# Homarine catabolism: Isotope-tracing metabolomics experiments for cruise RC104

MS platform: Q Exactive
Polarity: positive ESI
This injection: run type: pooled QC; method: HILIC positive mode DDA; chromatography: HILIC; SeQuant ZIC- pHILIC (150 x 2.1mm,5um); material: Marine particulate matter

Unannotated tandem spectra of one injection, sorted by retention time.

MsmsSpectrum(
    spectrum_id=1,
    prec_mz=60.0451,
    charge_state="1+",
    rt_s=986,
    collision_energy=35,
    peak_list={60.0452: 100, 60.0582: 34, 60.0645: 99}
)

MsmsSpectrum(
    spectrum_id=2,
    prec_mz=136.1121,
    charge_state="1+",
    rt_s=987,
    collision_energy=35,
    peak_list={121.0889: 2, 136.1121: 100}
)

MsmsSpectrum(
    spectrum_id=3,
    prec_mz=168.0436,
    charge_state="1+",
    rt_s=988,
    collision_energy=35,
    peak_list={78.0224: 3, 84.0119: 7, 102.0223: 88, 104.0015: 4, 118.0349: 3, 120.0326: 70, 121.0154: 2, 122.0119: 35, 125.0382: 10, 140.0038: 4, 140.0224: 20, 143.0486: 7, 145.0277: 100, 163.0203: 8, 163.0382: 39, 168.0435: 16}
)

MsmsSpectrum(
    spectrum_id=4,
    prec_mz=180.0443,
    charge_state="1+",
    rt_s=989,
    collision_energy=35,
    peak_list={56.9655: 100, 74.9761: 2, 97.9917: 63, 116.0021: 80, 134.0125: 94, 134.9989: 8, 139.0179: 5, 152.0229: 17, 153.0096: 8, 156.9807: 2, 157.0283: 10, 158.0150: 2, 174.9912: 5, 175.0386: 2, 176.0256: 5}
)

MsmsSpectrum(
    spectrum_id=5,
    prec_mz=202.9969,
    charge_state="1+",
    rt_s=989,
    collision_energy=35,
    peak_list={82.0143: 10, 100.0248: 81, 118.0351: 49, 123.0407: 6, 128.9536: 7, 138.9938: 2, 141.0509: 5, 144.9274: 3, 156.9680: 3, 156.9747: 13, 157.0049: 3, 161.0961: 4, 161.9714: 3, 174.9776: 3, 174.9853: 22, 179.9813: 50, 179.9908: 48, 197.9919: 100, 198.0015: 33, 202.9972: 13}
)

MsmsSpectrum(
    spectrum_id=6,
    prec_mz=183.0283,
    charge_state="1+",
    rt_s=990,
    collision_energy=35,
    peak_list={110.0716: 4, 118.9862: 3, 134.9990: 2, 135.9919: 3, 135.9998: 4, 136.9964: 81, 142.0518: 2, 153.0092: 3, 154.0101: 5, 155.0068: 100, 160.0123: 32, 160.0626: 2, 166.1339: 2, 178.0228: 52, 183.0284: 5}
)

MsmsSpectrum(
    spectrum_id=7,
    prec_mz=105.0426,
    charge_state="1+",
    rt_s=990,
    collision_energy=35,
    peak_list={54.9238: 100, 72.9655: 80, 82.0611: 82, 95.0497: 97}
)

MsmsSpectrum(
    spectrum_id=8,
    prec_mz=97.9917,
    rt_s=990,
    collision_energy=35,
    peak_list={56.9656: 100}
)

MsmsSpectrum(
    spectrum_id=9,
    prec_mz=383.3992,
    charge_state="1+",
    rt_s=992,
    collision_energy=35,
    peak_list={76.9124: 22, 147.0621: 25, 167.1723: 24, 193.1334: 26, 221.1835: 26, 248.9474: 37, 249.2502: 28, 266.9574: 100, 282.9354: 26, 290.9227: 31, 303.8566: 23, 310.9069: 28, 335.4037: 30, 350.0258: 27}
)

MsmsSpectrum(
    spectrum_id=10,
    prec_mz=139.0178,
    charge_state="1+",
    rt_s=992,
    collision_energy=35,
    peak_list={50.0264: 5, 50.0282: 5, 56.9655: 100, 97.9917: 13, 116.0019: 8, 134.0125: 10}
)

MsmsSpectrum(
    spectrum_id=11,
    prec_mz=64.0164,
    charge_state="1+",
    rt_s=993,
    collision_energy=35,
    peak_list={52.3871: 63, 52.8378: 65, 53.3271: 77, 57.2920: 61, 58.7650: 59, 59.8367: 62, 64.0189: 100}
)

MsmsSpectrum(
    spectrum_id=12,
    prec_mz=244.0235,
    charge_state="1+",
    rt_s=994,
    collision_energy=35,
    peak_list={63.9284: 3, 63.9508: 3, 82.0145: 6, 100.0248: 40, 107.8976: 3, 118.0351: 31, 141.9237: 3, 143.1416: 3, 177.0269: 4, 179.9812: 38, 181.1152: 3, 197.9919: 100, 202.9971: 15, 214.7626: 3, 214.9556: 4, 215.9559: 13, 215.9958: 5, 218.2523: 3, 221.0079: 22, 226.1805: 10, 233.9669: 11, 238.9342: 7, 238.9725: 10, 244.0236: 7}
)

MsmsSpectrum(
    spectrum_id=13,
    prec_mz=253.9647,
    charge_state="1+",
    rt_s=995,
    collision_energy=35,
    peak_list={51.9411: 3, 61.8917: 4, 64.0030: 3, 69.9004: 3, 78.9531: 3, 99.9029: 3, 115.0337: 3, 116.0429: 4, 158.1843: 3, 197.9680: 4, 212.9383: 90, 230.9486: 100, 231.0675: 3, 248.9468: 38, 249.0775: 5, 253.9647: 23}
)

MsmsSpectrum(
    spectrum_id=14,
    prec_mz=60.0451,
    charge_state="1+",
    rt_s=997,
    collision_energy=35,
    peak_list={60.0452: 97, 60.0582: 33, 60.0645: 100}
)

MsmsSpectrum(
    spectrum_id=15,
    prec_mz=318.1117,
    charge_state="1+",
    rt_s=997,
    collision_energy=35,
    peak_list={111.9138: 2, 128.0557: 3, 146.0660: 3, 175.1521: 2, 201.0065: 8, 219.0169: 10, 230.0327: 12, 248.0436: 44, 254.0331: 25, 254.0691: 2, 268.0489: 8, 270.0642: 19, 271.0605: 2, 272.0434: 14, 272.0801: 13, 286.0589: 5, 288.0749: 18, 289.9240: 7, 290.0904: 83, 292.9228: 3, 293.0804: 3, 294.9267: 4, 295.0957: 75, 307.9354: 2, 311.0910: 3, 312.9012: 3, 313.1062: 100, 318.1116: 24}
)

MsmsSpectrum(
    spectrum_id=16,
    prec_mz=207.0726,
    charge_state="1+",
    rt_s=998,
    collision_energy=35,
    peak_list={100.0248: 66, 110.0971: 10, 118.0353: 30, 120.0147: 17, 120.8513: 11, 127.8313: 11, 143.0300: 100, 161.0411: 29, 166.0466: 30, 202.0230: 18}
)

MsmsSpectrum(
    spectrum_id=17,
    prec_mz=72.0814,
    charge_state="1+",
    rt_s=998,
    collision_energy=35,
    peak_list={55.0550: 11, 57.0581: 4, 72.0815: 100}
)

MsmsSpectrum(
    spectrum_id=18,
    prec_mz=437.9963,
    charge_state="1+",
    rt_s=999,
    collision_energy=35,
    peak_list={78.8859: 26, 89.0600: 27, 97.8818: 21, 192.9892: 38, 210.9995: 30, 226.9278: 29, 238.1669: 24, 274.9600: 100, 326.8863: 27, 334.3256: 24}
)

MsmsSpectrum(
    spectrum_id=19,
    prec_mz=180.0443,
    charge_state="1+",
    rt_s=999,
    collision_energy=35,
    peak_list={56.9656: 91, 57.9960: 2, 73.0809: 3, 73.1021: 3, 89.0606: 4, 89.9001: 3, 97.9918: 52, 111.0716: 3, 116.0022: 91, 134.0126: 100, 134.9991: 10, 139.0182: 7, 150.8328: 3, 152.0231: 17, 153.0095: 12, 157.0285: 13, 174.9917: 6, 176.0256: 6, 177.9617: 3}
)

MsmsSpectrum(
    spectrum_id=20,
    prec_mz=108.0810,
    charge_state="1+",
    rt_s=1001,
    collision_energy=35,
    peak_list={50.9122: 1, 62.9849: 2, 108.0811: 100}
)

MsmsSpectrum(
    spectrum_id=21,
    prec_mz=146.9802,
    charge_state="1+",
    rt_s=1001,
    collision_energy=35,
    peak_list={64.9280: 17, 74.0633: 4, 123.9645: 100, 146.9802: 20}
)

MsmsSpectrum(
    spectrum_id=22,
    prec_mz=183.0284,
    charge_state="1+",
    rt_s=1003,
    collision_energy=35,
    peak_list={110.0715: 4, 118.9861: 4, 134.9990: 2, 135.9917: 3, 135.9999: 4, 136.9963: 77, 153.0094: 3, 154.0100: 5, 155.0068: 100, 160.0122: 31, 160.0627: 2, 166.1337: 3, 178.0228: 51, 183.0283: 5}
)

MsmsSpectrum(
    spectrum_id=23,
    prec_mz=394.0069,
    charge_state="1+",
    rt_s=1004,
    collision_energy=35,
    peak_list={52.9263: 16, 150.1229: 16, 192.9893: 15, 196.8569: 15, 216.0591: 100, 216.0719: 36, 233.2096: 15, 239.0218: 20, 272.0813: 17, 274.9597: 48, 275.0035: 15, 286.1743: 19, 291.2101: 16, 301.9774: 17}
)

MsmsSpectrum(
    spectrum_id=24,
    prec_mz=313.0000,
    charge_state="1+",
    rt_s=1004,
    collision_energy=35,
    peak_list={59.0096: 9, 91.0547: 95, 134.9989: 64, 149.0235: 44, 153.0094: 41, 158.0150: 94, 176.0254: 100, 181.0308: 29, 199.0410: 51, 203.2045: 10, 221.0806: 24, 228.9410: 11, 252.0228: 9, 271.9299: 18, 280.0948: 11, 286.9074: 16, 289.9250: 17, 289.9401: 30, 304.9165: 12, 307.9391: 27}
)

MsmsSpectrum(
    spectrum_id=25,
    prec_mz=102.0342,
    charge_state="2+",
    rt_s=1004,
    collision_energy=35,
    peak_list={54.8156: 4, 56.0502: 5, 56.9656: 52, 58.0659: 15, 58.5056: 4, 59.0612: 7, 60.9585: 100, 67.5106: 17, 69.4713: 5, 69.4848: 4, 72.0004: 4, 72.0815: 8, 74.0607: 15, 74.0971: 30, 76.5158: 10, 79.0186: 71, 79.1160: 4, 80.9835: 4, 88.0237: 52, 90.5264: 11, 90.7809: 4, 97.0081: 16, 99.5317: 6, 106.1262: 5, 117.4750: 4, 132.5527: 4, 164.0653: 5, 183.6545: 5}
)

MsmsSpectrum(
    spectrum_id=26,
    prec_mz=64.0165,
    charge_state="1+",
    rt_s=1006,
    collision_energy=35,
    peak_list={52.3239: 79, 53.4141: 64, 53.6662: 74, 54.2199: 69, 57.3248: 68, 64.0188: 100}
)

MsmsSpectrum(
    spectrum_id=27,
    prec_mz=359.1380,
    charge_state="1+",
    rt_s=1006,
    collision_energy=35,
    peak_list={57.8895: 20, 61.9016: 18, 79.0585: 19, 87.8976: 19, 162.8638: 19, 170.2004: 22, 248.0441: 31, 254.0328: 28, 272.0803: 23, 289.9240: 46, 290.0908: 78, 295.0959: 57, 306.9018: 40, 312.9023: 23, 313.1064: 100, 330.9345: 89, 348.9464: 40}
)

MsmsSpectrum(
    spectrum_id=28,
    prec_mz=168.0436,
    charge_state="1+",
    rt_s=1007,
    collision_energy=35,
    peak_list={60.0121: 2, 72.9144: 2, 78.0226: 2, 84.0120: 6, 100.0249: 3, 101.0255: 2, 102.0224: 85, 104.0016: 2, 118.0353: 3, 120.0327: 65, 122.0120: 32, 125.0381: 9, 127.0174: 4, 140.0041: 4, 140.0224: 14, 143.0486: 9, 144.0311: 3, 145.0278: 100, 163.0205: 10, 163.0384: 33, 168.0438: 21}
)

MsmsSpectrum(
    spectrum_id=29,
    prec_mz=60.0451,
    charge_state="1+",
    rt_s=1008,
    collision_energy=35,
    peak_list={60.0452: 98, 60.0582: 33, 60.0645: 100}
)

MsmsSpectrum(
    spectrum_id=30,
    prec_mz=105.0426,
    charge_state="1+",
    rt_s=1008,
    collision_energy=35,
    peak_list={64.0189: 86, 71.0420: 83, 95.0492: 100}
)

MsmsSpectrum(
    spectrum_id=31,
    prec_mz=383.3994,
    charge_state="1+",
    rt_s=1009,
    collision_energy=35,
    peak_list={68.0621: 30, 82.9499: 24, 130.0297: 26, 193.1335: 44, 202.8295: 30, 248.9471: 33, 266.9577: 100, 267.9594: 35, 308.9342: 37, 377.9289: 27}
)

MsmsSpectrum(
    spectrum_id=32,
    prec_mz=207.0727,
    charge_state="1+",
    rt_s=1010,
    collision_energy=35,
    peak_list={59.9054: 6, 59.9189: 6, 61.0195: 7, 64.0372: 6, 100.0247: 28, 118.0349: 17, 135.8497: 6, 142.9680: 7, 143.0302: 100, 161.0406: 24, 166.0462: 23, 198.9701: 7}
)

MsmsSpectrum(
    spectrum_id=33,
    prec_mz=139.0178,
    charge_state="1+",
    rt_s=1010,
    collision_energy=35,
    peak_list={51.0109: 4, 56.9656: 100, 77.0843: 5, 79.0229: 6, 97.9917: 12, 110.1257: 5, 116.0021: 15, 123.9742: 7, 134.0126: 7}
)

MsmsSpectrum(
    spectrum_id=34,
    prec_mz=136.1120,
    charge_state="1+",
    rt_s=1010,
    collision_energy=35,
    peak_list={121.0889: 2, 136.1121: 100}
)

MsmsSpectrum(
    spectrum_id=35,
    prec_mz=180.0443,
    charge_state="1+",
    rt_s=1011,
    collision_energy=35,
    peak_list={56.9656: 100, 76.0232: 2, 95.1071: 2, 97.9917: 61, 116.0022: 81, 132.8729: 2, 134.0125: 100, 134.9991: 8, 139.0179: 5, 152.0229: 20, 153.0095: 8, 156.9810: 3, 157.0285: 13, 174.9917: 8, 176.0250: 4}
)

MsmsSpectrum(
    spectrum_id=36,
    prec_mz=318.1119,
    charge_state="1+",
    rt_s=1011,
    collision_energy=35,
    peak_list={78.9998: 3, 128.0562: 3, 146.0664: 2, 182.8952: 2, 201.0065: 5, 204.1463: 2, 219.0174: 8, 219.9996: 7, 224.9440: 3, 230.0323: 13, 248.0434: 37, 254.0330: 23, 268.0482: 10, 270.0645: 18, 272.0438: 16, 272.0799: 14, 277.0855: 3, 286.0584: 4, 288.0746: 18, 289.9235: 4, 290.0904: 75, 293.0795: 3, 294.9271: 2, 295.0958: 68, 313.0858: 5, 313.1065: 100, 318.1116: 20}
)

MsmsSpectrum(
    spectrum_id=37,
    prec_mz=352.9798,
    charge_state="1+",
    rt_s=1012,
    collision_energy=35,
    peak_list={56.9305: 15, 64.0432: 17, 67.0796: 18, 86.9658: 20, 98.1240: 20, 150.9184: 19, 192.9894: 100, 210.9999: 80, 216.0052: 66, 234.0156: 71, 239.0220: 45, 326.8852: 32}
)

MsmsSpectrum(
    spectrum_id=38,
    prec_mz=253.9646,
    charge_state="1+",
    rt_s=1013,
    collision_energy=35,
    peak_list={54.9853: 3, 64.0884: 3, 104.9819: 3, 179.9377: 4, 212.9382: 99, 214.2590: 25, 214.2724: 15, 215.7658: 4, 230.9487: 100, 248.9468: 25, 253.9644: 24}
)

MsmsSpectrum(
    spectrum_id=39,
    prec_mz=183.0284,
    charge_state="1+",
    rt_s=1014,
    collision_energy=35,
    peak_list={110.0716: 4, 118.9861: 3, 134.9989: 3, 135.9918: 3, 135.9999: 3, 136.9964: 82, 142.0518: 3, 153.0095: 3, 154.0101: 5, 155.0068: 100, 160.0123: 35, 178.0227: 57, 183.0282: 6}
)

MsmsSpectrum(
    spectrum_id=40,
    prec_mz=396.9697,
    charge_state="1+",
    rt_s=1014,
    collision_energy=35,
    peak_list={51.9881: 21, 62.0636: 23, 123.0598: 28, 192.9896: 100, 211.0005: 76, 216.0053: 100, 234.0150: 61, 244.0274: 26, 260.8564: 30, 326.8872: 29, 362.0867: 25, 370.8980: 47}
)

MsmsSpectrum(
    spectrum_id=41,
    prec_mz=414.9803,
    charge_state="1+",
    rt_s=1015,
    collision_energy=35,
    peak_list={119.0857: 52, 215.9917: 15, 216.0051: 21, 216.0549: 27, 216.0671: 100, 251.9803: 20, 271.8340: 13, 301.9984: 23}
)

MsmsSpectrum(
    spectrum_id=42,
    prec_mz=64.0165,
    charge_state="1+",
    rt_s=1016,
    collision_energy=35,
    peak_list={51.4660: 100, 61.2387: 100}
)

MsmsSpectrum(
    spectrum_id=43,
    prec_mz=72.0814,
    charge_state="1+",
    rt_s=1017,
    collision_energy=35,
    peak_list={55.0550: 12, 57.0581: 4, 72.0815: 100}
)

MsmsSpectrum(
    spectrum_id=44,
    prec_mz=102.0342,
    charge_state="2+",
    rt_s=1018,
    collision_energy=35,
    peak_list={51.4692: 4, 56.9656: 64, 58.0658: 17, 58.5054: 10, 59.0611: 6, 60.2227: 4, 60.9584: 100, 67.4101: 5, 67.5105: 17, 69.5530: 5, 70.0133: 5, 72.0814: 6, 72.4766: 6, 72.4876: 5, 74.0607: 13, 74.0971: 38, 75.7359: 5, 76.5157: 14, 79.0185: 64, 88.0237: 49, 90.5263: 11, 97.0080: 15, 99.5317: 8, 107.0883: 5, 120.0240: 8, 128.4168: 4, 159.0065: 6, 200.9864: 5}
)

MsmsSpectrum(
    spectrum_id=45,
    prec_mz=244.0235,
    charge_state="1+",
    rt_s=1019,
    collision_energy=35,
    peak_list={59.0305: 3, 100.0248: 35, 118.0353: 30, 169.9779: 4, 179.9814: 48, 179.9902: 7, 197.9920: 100, 198.2554: 4, 202.9971: 14, 215.9561: 7, 220.9645: 4, 221.0079: 16, 226.1803: 8, 226.9162: 6, 233.9669: 9, 238.9342: 4, 238.9464: 5, 238.9725: 8, 244.0237: 6}
)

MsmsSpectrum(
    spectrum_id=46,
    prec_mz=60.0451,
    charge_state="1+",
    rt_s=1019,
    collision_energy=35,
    peak_list={60.0451: 100, 60.0582: 33, 60.0645: 95}
)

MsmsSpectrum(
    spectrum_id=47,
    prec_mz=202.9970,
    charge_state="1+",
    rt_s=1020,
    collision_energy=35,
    peak_list={55.0776: 3, 81.9447: 3, 82.0143: 11, 100.0248: 93, 116.0926: 4, 118.0351: 48, 123.0402: 7, 128.9535: 21, 138.9939: 6, 141.0504: 8, 144.9277: 5, 156.9674: 7, 156.9748: 22, 161.0961: 11, 174.9854: 31, 179.9811: 63, 179.9906: 86, 197.9916: 100, 198.0014: 59, 202.9967: 14}
)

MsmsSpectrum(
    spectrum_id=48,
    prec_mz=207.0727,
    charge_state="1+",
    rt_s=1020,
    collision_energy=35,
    peak_list={53.9394: 7, 67.0984: 7, 68.9136: 9, 100.0248: 40, 111.0593: 8, 118.0353: 28, 120.0148: 7, 126.0695: 8, 136.0673: 7, 143.0302: 100, 161.0410: 29, 166.0458: 15, 180.9603: 8, 184.0128: 11, 198.9711: 13}
)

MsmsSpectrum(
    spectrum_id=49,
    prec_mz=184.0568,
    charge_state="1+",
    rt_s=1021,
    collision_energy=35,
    peak_list={60.9585: 11, 86.0971: 9, 100.0249: 11, 117.0512: 37, 118.0350: 23, 119.9876: 29, 119.9950: 6, 120.0329: 6, 135.0614: 28, 136.0454: 23, 136.9961: 26, 137.9710: 7, 137.9975: 98, 138.0431: 5, 140.0673: 5, 143.0301: 18, 143.0483: 22, 154.0103: 5, 155.0066: 37, 155.9821: 5, 156.0077: 100, 160.0125: 8, 161.0134: 38, 161.0407: 47, 161.0591: 15, 178.0233: 13, 179.0238: 55, 179.0511: 20}
)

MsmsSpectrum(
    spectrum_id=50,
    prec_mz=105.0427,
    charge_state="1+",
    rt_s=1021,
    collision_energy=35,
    peak_list={54.2768: 89, 54.6545: 73, 58.5944: 85, 69.4973: 85, 70.2726: 88, 72.4472: 100, 84.4217: 78, 92.2957: 76}
)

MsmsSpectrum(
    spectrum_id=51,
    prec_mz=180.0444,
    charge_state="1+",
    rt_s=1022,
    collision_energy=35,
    peak_list={56.9656: 100, 69.9314: 3, 69.9389: 2, 72.9491: 2, 76.0091: 2, 82.9785: 2, 83.8828: 2, 97.9918: 68, 116.0021: 91, 130.0589: 2, 133.0227: 2, 134.0125: 90, 134.9991: 6, 139.0181: 6, 149.8726: 2, 152.0231: 23, 153.0092: 10, 156.9813: 3, 157.0283: 12, 158.0146: 3, 174.9919: 8, 175.0398: 3, 176.0254: 4}
)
